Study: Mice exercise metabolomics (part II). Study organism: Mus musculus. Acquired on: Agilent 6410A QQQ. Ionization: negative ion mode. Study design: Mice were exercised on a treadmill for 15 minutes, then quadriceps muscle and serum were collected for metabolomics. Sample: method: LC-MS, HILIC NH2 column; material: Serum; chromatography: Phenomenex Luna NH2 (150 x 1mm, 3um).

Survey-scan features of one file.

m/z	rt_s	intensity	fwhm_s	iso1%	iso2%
208.074	868	2.1e3	11	-	-
463.348	869	3.6e3	28	28	-
222.892	869	2.4e3	19	-	-
535.404	869	2.3e3	39	-	-
140.017	870	2.4e3	8	-	-
451.376	870	1.8e3	20	-	-
461.328	872	1.9e3	33	-	-
439.353	873	2.5e3	9	41	-
270.940	873	1.7e3	31	-	-
228.938	873	1.7e3	20	-	-
279.617	874	1.8e3	5	-	-
448.796	877	2.5e3	44	-	-
465.363	878	5.3e3	39	35	-
283.271	878	2.7e3	45	24	-
279.622	878	2.1e3	10	-	-
382.823	879	3.0e3	69	-	-
449.360	879	2.9e3	30	-	-
294.896	879	1.8e3	12	-	-
358.808	880	2.7e3	15	-	-
457.242	880	2.0e3	10	-	-
206.919	880	1.9e3	54	-	-
285.105	880	1.8e3	9	-	-
483.372	881	2.3e3	33	-	-
457.248	881	2.2e3	14	-	-
208.076	882	1.9e3	33	-	-
262.883	882	1.7e3	37	-	-
248.978	883	5.1e3	53	-	-
276.860	884	4.4e3	57	-	-
344.833	884	1.7e3	11	-	-
425.368	885	5.6e3	14	31	-
342.832	885	5.5e3	63	-	-
94.986	885	2.6e3	77	-	-
464.771	886	2.3e3	50	-	-
236.918	886	2.0e3	29	-	-
409.244	886	1.9e3	10	-	-
376.819	886	1.7e3	39	-	-
433.243	887	4.9e3	14	-	-
517.393	887	3.7e3	30	-	-
426.370	887	1.8e3	14	-	-
214.944	888	3.0e3	87	-	-
358.807	888	2.5e3	34	-	-
180.958	888	2.4e3	42	-	-
398.799	888	2.2e3	57	-	-
236.868	889	6.3e3	47	-	-
176.051	889	2.5e3	46	-	-
230.919	889	1.6e3	49	-	-
192.962	890	2.8e3	66	-	-
411.349	890	1.8e3	17	-	-
260.886	891	6.5e3	76	-	-
433.304	891	2.4e3	8	-	-
232.916	892	2.0e3	25	-	-
156.996	893	4.4e3	54	-	-
421.337	893	2.1e3	42	-	-
489.357	893	2.0e3	10	-	-
254.883	894	3.4e3	63	-	-
280.627	894	2.4e3	13	-	-
174.957	894	1.8e3	9	-	-
114.932	896	2.7e3	55	-	-
222.894	897	2.7e3	25	-	-
136.942	897	2.6e3	87	-	-
132.942	898	5.3e3	71	-	-
805.988	898	4.3e3	268	-	-
1082.021	899	1.8e3	9	103	-
997.014	900	2.0e3	245	-	-
238.905	901	2.3e3	49	-	-
248.981	902	5.1e3	41	-	-
437.339	903	2.1e3	38	-	-
173.963	903	1.9e3	44	-	-
174.961	903	1.7e3	20	-	-
239.088	904	4.6e3	18	25	-
391.290	905	6.1e3	13	24	-
441.357	905	2.3e3	4	-	-
411.346	905	1.7e3	8	-	-
453.331	907	5.0e3	7	29	-
192.909	907	2.2e3	50	-	-
393.303	907	1.8e3	16	42	-
194.946	908	2.9e3	113	-	-
210.920	909	3.3e3	49	-	-
489.358	909	3.3e3	9	-	-
371.248	909	2.0e3	9	-	-
431.236	910	3.8e3	9	-	-
463.345	910	3.1e3	43	-	-
481.355	910	3.0e3	14	41	-
421.330	910	1.9e3	10	-	-
1053.537	911	3.3e3	7	53	22
479.336	911	1.9e3	17	-	-
343.219	912	4.5e3	8	-	-
526.265	912	3.7e3	11	51	-
232.921	912	2.8e3	20	-	-
417.220	912	2.0e3	7	-	-
134.977	912	1.8e3	39	-	-
222.899	912	1.7e3	7	-	-
473.285	912	1.6e3	8	-	-
283.270	913	2.4e3	11	-	-
982.015	913	2.4e3	182	-	-
288.625	913	2.3e3	7	-	-
254.963	913	1.9e3	51	-	-
248.875	913	1.6e3	29	-	-
510.258	914	5.7e3	8	44	-
116.968	914	5.1e3	51	-	-
